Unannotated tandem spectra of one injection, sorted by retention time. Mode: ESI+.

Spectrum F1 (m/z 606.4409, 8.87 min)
# ++ (10 to 30%)
115.110	157.122	172.099	173.152	175.136	215.040	224.882	233.171	261.107	269.861	290.236	295.145	301.711	337.285	349.263	366.142	366.237	381.218	417.987	423.363	521.319	598.943	599.449	600.429	601.612	603.440
# +++ (30 to 70%)
337.110	365.131	598.455
# ++++ (over 70%)
597.955

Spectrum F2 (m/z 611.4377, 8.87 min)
# + (up to 10%)
121.098	138.133	156.110	165.088	174.171	175.115	191.176	201.158	214.157	215.183	240.909	269.231	272.960	278.197	278.222	283.237	285.225	287.223	299.292	301.207	311.206	365.130	371.242	382.341	401.211	405.833	429.280	601.433	608.523
# ++ (10 to 30%)
173.152	185.128	425.366	600.429	609.447
# +++ (30 to 70%)
424.368
# ++++ (over 70%)
423.359

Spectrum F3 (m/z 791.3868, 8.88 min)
# + (up to 10%)
157.120	184.887	233.071	260.932	298.745	309.283	321.959	333.233	342.294	344.169	359.209	365.130	454.013	455.349	463.304	519.459	788.575
# ++ (10 to 30%)
789.579
# +++ (30 to 70%)
338.108
# ++++ (over 70%)
337.102

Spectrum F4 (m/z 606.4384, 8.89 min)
# ++ (10 to 30%)
102.099	155.123	174.153	231.193	243.170	261.103	267.115	269.719	298.736	327.763	389.755	393.362	445.236	522.240	599.458	599.966	600.426	600.473	600.930	601.427	603.473	604.397	604.531
# +++ (30 to 70%)
115.111	117.090	173.153	365.136	366.137	598.452	598.953
# ++++ (over 70%)
597.954

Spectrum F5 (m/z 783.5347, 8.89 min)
# + (up to 10%)
174.151	214.143	227.130	243.173	251.188	265.150	270.979	272.881	274.934	291.226	297.900	330.235	366.137	441.305	485.348	505.350	541.428	723.812	739.526	772.077	776.576	780.215
# ++ (10 to 30%)
115.108	117.090	231.192	445.295
# +++ (30 to 70%)
173.153	780.594	781.593
# ++++ (over 70%)
365.134	781.096

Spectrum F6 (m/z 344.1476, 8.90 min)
# + (up to 10%)
116.968	135.119	165.930	166.084	169.116	210.150	211.169	212.236	225.222	280.187	327.076	327.205	341.258
# ++ (10 to 30%)
105.032	164.077
# ++++ (over 70%)
163.073

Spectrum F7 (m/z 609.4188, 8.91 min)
# + (up to 10%)
174.157	270.214	298.739	577.486	607.852
# ++ (10 to 30%)
115.110	117.090	173.152	214.152	231.192	243.171	301.221	327.758	423.347	597.950	598.957	600.429	600.925	601.419	607.421
# +++ (30 to 70%)
598.454	607.468
# ++++ (over 70%)
606.467	606.967

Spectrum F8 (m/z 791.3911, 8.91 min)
# + (up to 10%)
112.086	121.103	141.065	226.950	230.145	274.914	277.194	278.221	309.266	315.196	323.306	339.105	365.125	366.139	383.317	474.363	475.355	477.329	488.936	583.883	695.075	706.443	766.988	788.558	789.534	789.586
# ++ (10 to 30%)
338.106
# ++++ (over 70%)
337.104

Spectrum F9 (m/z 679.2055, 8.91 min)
# + (up to 10%)
327.075	383.137	439.202	663.454	664.452
# ++ (10 to 30%)
338.105	366.136
# +++ (30 to 70%)
337.102
# ++++ (over 70%)
365.134

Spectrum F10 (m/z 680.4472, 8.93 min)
# + (up to 10%)
327.077	367.136	383.138	439.204	663.456	664.454
# ++ (10 to 30%)
338.104	366.137
# +++ (30 to 70%)
337.102
# ++++ (over 70%)
365.134

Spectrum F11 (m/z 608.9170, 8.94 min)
# + (up to 10%)
214.155	233.168	267.162	269.715	272.198	299.243	301.228	337.107	343.222	365.135	430.281	599.441	601.431	605.398
# ++ (10 to 30%)
117.087	173.150	289.236	298.736	386.301	597.954	598.453	598.952	600.434	600.920
# ++++ (over 70%)
606.465	606.968

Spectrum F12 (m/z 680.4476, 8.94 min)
# + (up to 10%)
327.075	339.103	367.138	384.141	439.198	495.265	665.450
# ++ (10 to 30%)
338.106	366.139	383.137	663.450	664.455
# +++ (30 to 70%)
337.103
# ++++ (over 70%)
365.134

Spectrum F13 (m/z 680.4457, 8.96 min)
# + (up to 10%)
327.076	367.141	383.139	439.203	664.458
# ++ (10 to 30%)
338.104	366.138	663.450
# +++ (30 to 70%)
337.103
# ++++ (over 70%)
365.133

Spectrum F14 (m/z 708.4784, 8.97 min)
# + (up to 10%)
105.031	327.072	367.138	383.133	439.199	440.203	495.266
# ++ (10 to 30%)
366.137	663.447	664.455
# ++++ (over 70%)
365.134

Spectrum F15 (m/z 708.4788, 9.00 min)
# + (up to 10%)
327.076	367.139	383.141	439.200	495.262	664.455
# ++ (10 to 30%)
366.138	663.454
# ++++ (over 70%)
365.135

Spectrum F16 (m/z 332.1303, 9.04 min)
# + (up to 10%)
98.853	106.038	122.096	123.941	151.071	151.099	154.959	211.117	217.080	315.132
# ++ (10 to 30%)
105.033
# +++ (30 to 70%)
150.062
# ++++ (over 70%)
149.058

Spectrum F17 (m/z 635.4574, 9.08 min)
# +++ (30 to 70%)
115.112	117.089	123.946	159.135	173.154	193.141	223.168	233.173	243.198	289.241	294.946	299.240	309.231	323.177	328.272	329.224	365.142	597.441	625.964	627.968	628.673	629.467	629.949	632.382	633.418
# ++++ (over 70%)
243.170	337.104	347.272	626.978	627.468

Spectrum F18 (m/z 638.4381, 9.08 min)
# + (up to 10%)
577.296	601.457
# ++ (10 to 30%)
102.097	111.115	115.110	117.091	132.987	231.191	269.716	273.699	298.728	325.194	334.250	337.104	385.820	407.317	501.688	502.178	613.462	614.117	626.482	627.471	627.973	629.444	635.438
# +++ (30 to 70%)
173.153	636.495
# ++++ (over 70%)
635.491	635.985

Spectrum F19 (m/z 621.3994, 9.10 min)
# +++ (30 to 70%)
174.140	228.201	233.080	239.150	271.208	298.711	328.250	337.098	347.252	349.253	362.991	366.142	495.295	601.320	603.297	618.417	619.405	619.484
# ++++ (over 70%)
243.170	283.157	306.130	365.130	411.371

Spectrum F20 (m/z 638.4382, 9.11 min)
# + (up to 10%)
115.110	117.086	175.131	231.196	233.172	243.173	299.240	327.764	330.236	337.102	347.280	357.282	386.801	429.283	445.307	485.335	627.475	628.477	629.955	630.467
# ++ (10 to 30%)
173.151	626.978	627.980	629.449
# +++ (30 to 70%)
636.489
# ++++ (over 70%)
635.487	635.988

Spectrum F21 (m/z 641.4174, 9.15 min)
# + (up to 10%)
117.087	185.125	214.149	268.990	272.697	280.177	328.912	337.095	353.815	605.771	607.504	611.819	619.426	629.454	629.948	630.464	637.156	639.326
# ++ (10 to 30%)
173.151	279.230	639.522
# +++ (30 to 70%)
639.468
# ++++ (over 70%)
637.965	638.468	638.966

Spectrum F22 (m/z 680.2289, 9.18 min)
# + (up to 10%)
338.105	339.107	367.146	664.453
# ++ (10 to 30%)
366.137
# +++ (30 to 70%)
337.102
# ++++ (over 70%)
365.134

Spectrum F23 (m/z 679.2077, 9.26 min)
# + (up to 10%)
243.102	367.145
# ++ (10 to 30%)
338.105	366.138
# +++ (30 to 70%)
337.102
# ++++ (over 70%)
365.133

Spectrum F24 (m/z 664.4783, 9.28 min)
# +++ (30 to 70%)
117.091	118.091	173.149	184.882	214.158	217.189	231.197	232.197	234.168	298.738	309.287	311.227	321.107	321.250	325.193	337.102	342.718	365.129	367.134	495.761	496.257	538.435	571.412	602.545	656.496	656.583	657.002	658.837	662.221
# ++++ (over 70%)
115.109	655.992

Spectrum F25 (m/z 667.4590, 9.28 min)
# + (up to 10%)
115.110	156.070	174.142	174.161	261.115	270.204	298.735	357.264	531.408	658.975	659.455	663.835	664.268	664.771
# ++ (10 to 30%)
117.090	173.150	231.195	353.085	370.266	656.496	657.646	658.456	665.515
# ++++ (over 70%)
664.510	665.011

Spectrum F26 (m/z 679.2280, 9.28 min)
# + (up to 10%)
338.105	367.144
# ++ (10 to 30%)
366.137
# +++ (30 to 70%)
337.102
# ++++ (over 70%)
365.134

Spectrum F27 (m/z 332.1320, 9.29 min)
# + (up to 10%)
95.046	107.963	151.062	184.882	246.996	267.159	286.890	295.195	299.247	330.253
# ++ (10 to 30%)
105.031	150.060
# ++++ (over 70%)
149.058

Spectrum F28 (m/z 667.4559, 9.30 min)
# + (up to 10%)
115.109	117.091	174.158	231.192	289.234	327.752	353.076	365.137	429.295	656.002	657.006	658.467	658.979	658.994	659.471	665.844
# ++ (10 to 30%)
173.151	656.494
# +++ (30 to 70%)
665.510
# ++++ (over 70%)
664.507	665.010

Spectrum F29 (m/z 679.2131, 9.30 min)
# + (up to 10%)
338.105	367.139
# ++ (10 to 30%)
366.138
# +++ (30 to 70%)
337.103
# ++++ (over 70%)
365.134

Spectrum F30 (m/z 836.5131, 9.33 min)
# +++ (30 to 70%)
189.115	233.177	285.831	338.110	351.321	386.148	420.136	491.864	498.913	519.409	521.196	749.579
# ++++ (over 70%)
137.132	173.161	269.857	337.118	365.141	631.788

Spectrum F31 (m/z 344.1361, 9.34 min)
# + (up to 10%)
106.032	107.966	133.086	175.957	213.179	273.145	279.087	311.223	327.203
# ++ (10 to 30%)
105.032	164.077
# ++++ (over 70%)
163.074

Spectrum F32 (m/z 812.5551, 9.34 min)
# + (up to 10%)
99.077	174.161	177.089	185.130	195.116	232.201	234.177	246.964	249.181	295.110	298.742	337.121	386.304	473.021	496.088	501.879	664.206	717.541	776.793	785.505	801.135	810.741
# ++ (10 to 30%)
173.151	231.198	233.170	241.196	338.110	349.256	365.132	371.241	795.668	809.734
# +++ (30 to 70%)
117.091	810.613
# ++++ (over 70%)
809.617	810.117

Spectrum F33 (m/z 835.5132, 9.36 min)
# +++ (30 to 70%)
211.088	313.145	342.265	383.185	415.231	417.208	495.278	549.484	563.351	579.414	666.447	710.417	831.609	833.607	833.654
# ++++ (over 70%)
227.211	297.102	309.685	320.883	337.106	345.924	356.790	497.289	509.296	541.349	644.449	665.796	670.431	815.611	832.596	833.398

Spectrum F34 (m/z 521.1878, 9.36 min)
# +++ (30 to 70%)
195.119	209.105	216.922	227.205	365.134	477.303
# ++++ (over 70%)
179.097	323.284	337.103	512.329	518.830

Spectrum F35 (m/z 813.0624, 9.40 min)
# ++ (10 to 30%)
115.109	175.130	183.099	200.868	217.177	233.175	234.171	243.176	269.716	301.718	313.283	314.212	365.136	429.286	480.410	485.342	589.942	631.458	702.027	738.402	775.541	795.534	802.097	809.287	811.037
# +++ (30 to 70%)
173.153	811.111
# ++++ (over 70%)
809.614	810.110	810.617

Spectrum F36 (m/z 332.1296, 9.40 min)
# + (up to 10%)
107.964	259.210	295.191	296.191	297.201	307.098
# ++ (10 to 30%)
105.031	150.062
# ++++ (over 70%)
149.058

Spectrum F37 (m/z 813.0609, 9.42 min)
# + (up to 10%)
174.153	177.094	270.219	295.032	301.214	359.269	365.776	379.187	423.345	429.289	443.840	540.411	725.048	801.604	803.567	810.500
# ++ (10 to 30%)
115.111	173.153	173.990	175.133	231.195	233.174	272.195	299.240	337.108	365.132	809.064	809.521	809.679
# +++ (30 to 70%)
810.623	811.113
# ++++ (over 70%)
809.610	810.113

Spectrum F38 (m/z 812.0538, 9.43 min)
# + (up to 10%)
101.059	101.095	115.110	157.115	174.135	178.092	224.835	233.171	289.230	313.194	327.246	330.224	337.109	349.271	381.117	413.900	471.255	481.879	482.367	487.324	499.910	570.922	788.791	801.090	810.531
# ++ (10 to 30%)
173.151	175.138	231.196	365.129
# ++++ (over 70%)
809.610	810.119

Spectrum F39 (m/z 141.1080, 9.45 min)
# + (up to 10%)
115.964	116.968	121.035	124.962	126.968	139.088
# ++ (10 to 30%)
112.086	113.089
# ++++ (over 70%)
141.112

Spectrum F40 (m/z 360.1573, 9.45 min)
# + (up to 10%)
106.035	107.966
# ++ (10 to 30%)
105.033	164.075
# ++++ (over 70%)
163.074

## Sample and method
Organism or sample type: Homo sapiens
MS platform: maXis
This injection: material: skin swab
Project: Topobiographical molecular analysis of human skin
